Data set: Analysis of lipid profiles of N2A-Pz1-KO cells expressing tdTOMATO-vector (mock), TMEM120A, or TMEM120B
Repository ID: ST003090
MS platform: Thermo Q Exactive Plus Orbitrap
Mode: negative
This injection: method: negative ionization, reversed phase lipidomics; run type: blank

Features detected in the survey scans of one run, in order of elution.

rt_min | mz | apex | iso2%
20.98 | 264.0428 | 2.0e4 | -
20.98 | 313.0610 | 1.8e4 | -
20.99 | 397.3321 | 2.6e4 | -
20.99 | 323.1063 | 2.4e4 | -
20.99 | 493.8659 | 2.1e4 | -
20.99 | 649.9530 | 1.8e4 | -
21.00 | 343.9975 | 2.7e4 | -
21.00 | 235.9791 | 2.4e4 | -
21.00 | 211.0587 | 3.3e4 | -
21.00 | 389.2695 | 1.9e4 | -
21.01 | 239.1288 | 6.1e4 | -
21.01 | 209.0794 | 2.1e4 | -
21.01 | 387.0037 | 1.7e4 | -
21.02 | 371.0164 | 2.6e4 | -
21.02 | 484.9527 | 1.8e4 | -
21.02 | 286.9275 | 1.8e4 | -
21.02 | 348.1541 | 1.8e4 | -
21.02 | 219.1754 | 1.7e4 | -
21.03 | 239.0955 | 5.6e4 | -
21.03 | 347.9655 | 2.9e4 | -
21.03 | 409.0667 | 2.6e4 | -
21.03 | 289.9019 | 2.1e4 | -
21.03 | 432.0499 | 2.0e4 | -
21.04 | 265.0386 | 2.0e4 | -
21.05 | 348.0543 | 5.9e4 | -
21.05 | 253.1445 | 2.3e4 | -
21.05 | 266.0256 | 2.2e4 | -
21.05 | 300.9731 | 2.1e4 | -
21.05 | 464.0151 | 1.8e4 | -
21.06 | 494.9688 | 2.7e4 | -
21.06 | 263.9497 | 2.5e4 | -
21.06 | 303.9723 | 2.2e4 | -
21.06 | 457.9878 | 1.9e4 | -
21.06 | 422.9371 | 1.8e4 | -
21.06 | 651.0187 | 1.8e4 | -
21.08 | 243.1600 | 2.5e4 | -
21.08 | 469.2026 | 2.2e4 | -
21.08 | 443.1993 | 2.2e4 | -
21.08 | 223.1339 | 2.0e4 | -
21.08 | 316.0598 | 1.8e4 | -
21.09 | 201.1496 | 2.2e4 | -
21.09 | 498.1702 | 2.1e4 | -
21.09 | 422.9901 | 2.0e4 | -
21.09 | 341.1086 | 1.8e4 | -
21.09 | 429.8768 | 1.7e4 | -
21.10 | 430.0576 | 3.6e4 | -
21.10 | 289.0134 | 2.4e4 | -
21.10 | 475.0301 | 2.3e4 | -
21.10 | 482.2576 | 2.1e4 | -
21.10 | 313.1914 | 1.8e4 | -
21.10 | 573.0728 | 1.8e4 | -
21.11 | 323.0067 | 3.8e4 | -
21.11 | 453.0195 | 2.3e4 | -
21.11 | 365.2363 | 2.2e4 | -
21.11 | 651.9847 | 1.9e4 | -
21.11 | 213.0150 | 1.9e4 | -
21.11 | 273.0979 | 1.8e4 | -
21.11 | 299.1489 | 1.7e4 | -
21.13 | 318.9741 | 3.4e4 | -
21.13 | 363.2515 | 2.9e4 | -
21.13 | 284.0322 | 2.8e4 | -
21.13 | 418.3253 | 2.2e4 | -
21.13 | 426.0004 | 1.9e4 | -
21.13 | 239.1288 | 5.4e4 | -
21.13 | 239.0955 | 4.9e4 | -
21.13 | 420.2422 | 4.3e4 | -
21.13 | 293.0284 | 2.3e4 | -
21.13 | 342.0022 | 1.8e4 | -
21.15 | 344.0915 | 7.1e4 | -
21.15 | 400.2548 | 2.4e4 | -
21.15 | 312.2988 | 1.9e4 | -
21.15 | 294.9501 | 1.8e4 | -
21.15 | 347.0420 | 1.8e4 | -
21.15 | 260.9812 | 1.7e4 | -
21.16 | 253.1444 | 2.5e4 | -
21.16 | 293.9818 | 2.0e4 | -
21.16 | 265.0386 | 2.0e4 | -
21.16 | 368.3612 | 1.7e4 | -
21.17 | 257.0042 | 1.9e4 | -
21.17 | 787.9253 | 1.8e4 | -
21.18 | 552.9068 | 2.3e4 | -
21.18 | 285.9501 | 2.2e4 | -
21.18 | 255.1966 | 2.2e4 | -
21.20 | 239.1289 | 5.1e4 | -
21.20 | 343.9974 | 2.0e4 | -
21.20 | 257.1758 | 1.7e4 | -
21.20 | 269.0882 | 2.1e4 | -
21.20 | 214.1449 | 1.9e4 | -
21.21 | 241.1445 | 2.5e4 | -
21.21 | 258.9311 | 2.2e4 | -
21.21 | 243.1965 | 1.9e4 | -
21.21 | 254.2206 | 1.8e4 | -
21.21 | 223.1340 | 1.7e4 | -
21.22 | 286.2022 | 2.1e4 | -
21.22 | 347.0418 | 2.0e4 | -
21.22 | 264.0428 | 1.8e4 | -
21.23 | 394.1749 | 3.1e4 | -
21.23 | 467.3027 | 1.9e4 | -
21.24 | 625.9195 | 2.1e4 | -
21.24 | 623.5733 | 2.0e4 | -
21.25 | 227.0925 | 2.1e4 | -
21.25 | 201.9575 | 1.9e4 | -
21.25 | 422.9372 | 1.9e4 | -
21.26 | 264.1605 | 2.2e4 | -
21.26 | 611.2765 | 1.8e4 | -
21.26 | 238.9688 | 1.8e4 | -
21.26 | 239.1287 | 5.1e4 | -
21.26 | 267.1601 | 2.2e4 | -
21.26 | 450.0089 | 2.1e4 | -
21.26 | 320.9015 | 1.9e4 | -
21.26 | 248.0800 | 1.8e4 | -
21.26 | 229.1808 | 1.7e4 | -
21.27 | 489.1899 | 3.3e4 | -
21.27 | 210.0383 | 2.0e4 | -
21.28 | 266.9628 | 2.2e4 | -
21.28 | 341.2694 | 1.9e4 | -
21.28 | 201.1496 | 1.8e4 | -
21.28 | 695.0521 | 1.8e4 | -
21.28 | 259.9085 | 1.8e4 | -
21.29 | 239.0955 | 5.2e4 | -
21.29 | 429.9687 | 2.7e4 | -
21.29 | 397.3321 | 1.9e4 | -
21.29 | 213.1132 | 1.9e4 | -
21.29 | 698.0264 | 1.8e4 | -
21.30 | 633.0353 | 2.3e4 | -
21.30 | 290.9845 | 2.2e4 | -
21.30 | 369.3007 | 2.1e4 | -
21.31 | 342.0913 | 6.5e4 | -
21.31 | 296.9912 | 2.3e4 | -
21.31 | 344.1272 | 2.2e4 | -
21.31 | 484.9527 | 2.0e4 | -
21.31 | 309.2045 | 1.8e4 | -
21.31 | 238.9944 | 1.8e4 | -
21.32 | 238.9880 | 2.2e4 | -
21.32 | 316.0590 | 1.9e4 | -
21.32 | 389.2695 | 1.7e4 | -
21.32 | 263.0715 | 2.7e4 | -
21.32 | 405.2231 | 2.1e4 | -
21.32 | 464.8500 | 2.0e4 | -
21.33 | 425.2755 | 2.3e4 | -
21.33 | 405.9242 | 2.2e4 | -
21.33 | 314.0601 | 1.8e4 | -
21.33 | 259.1185 | 1.8e4 | -
21.34 | 487.0126 | 4.3e4 | -
21.34 | 564.9588 | 2.5e4 | -
21.34 | 416.0216 | 2.2e4 | -
21.34 | 289.9019 | 1.7e4 | -
21.35 | 552.9068 | 2.2e4 | -
21.35 | 695.0518 | 2.1e4 | -
21.35 | 477.1973 | 1.9e4 | -
21.35 | 310.9720 | 1.8e4 | -
21.35 | 294.9501 | 1.7e4 | -
21.36 | 571.9903 | 2.1e4 | -
21.36 | 422.9900 | 1.9e4 | -
21.37 | 438.0002 | 2.1e4 | -
21.38 | 370.0334 | 2.8e4 | -
21.38 | 359.1838 | 2.7e4 | -
21.38 | 425.3634 | 2.2e4 | -
21.38 | 537.0159 | 2.0e4 | -
21.38 | 636.0099 | 1.8e4 | -
21.39 | 202.9398 | 3.3e4 | -
21.39 | 397.3320 | 2.1e4 | -
21.39 | 303.9723 | 2.0e4 | -
21.39 | 489.9870 | 1.9e4 | -
21.39 | 235.9791 | 1.8e4 | -
21.39 | 397.1583 | 1.7e4 | -
21.39 | 344.8860 | 2.5e4 | -
21.39 | 394.9756 | 1.8e4 | -
21.40 | 544.9655 | 3.0e4 | -
21.40 | 265.0386 | 2.8e4 | -
21.40 | 223.1339 | 1.8e4 | -
21.41 | 239.1289 | 5.7e4 | -
21.41 | 422.9370 | 2.1e4 | -
21.41 | 649.9531 | 2.0e4 | -
21.41 | 449.9560 | 1.8e4 | -
21.41 | 483.2181 | 1.8e4 | -
21.41 | 412.3430 | 1.7e4 | -
21.43 | 541.3380 | 2.3e4 | -
21.43 | 366.0327 | 2.2e4 | -
21.43 | 387.0037 | 2.1e4 | -
21.43 | 493.8660 | 1.7e4 | -
21.44 | 257.2398 | 7.5e4 | -
21.44 | 595.5415 | 2.2e4 | -
21.44 | 313.0783 | 1.8e4 | -
21.45 | 626.8917 | 1.7e4 | -
21.46 | 301.0095 | 2.4e4 | -
21.46 | 431.8740 | 2.0e4 | -
21.47 | 201.0769 | 2.4e4 | -
21.47 | 341.2226 | 2.2e4 | -
21.47 | 708.8959 | 2.1e4 | -
21.47 | 238.9939 | 1.8e4 | -
21.48 | 512.0604 | 2.7e4 | -
21.48 | 651.9848 | 2.3e4 | -
21.48 | 348.1541 | 2.0e4 | -
21.48 | 227.0925 | 1.8e4 | -
21.48 | 418.3252 | 1.7e4 | -
21.49 | 422.2062 | 1.8e4 | -
21.50 | 239.9871 | 2.2e4 | -
21.50 | 344.8860 | 1.9e4 | -
21.50 | 210.0384 | 1.8e4 | -
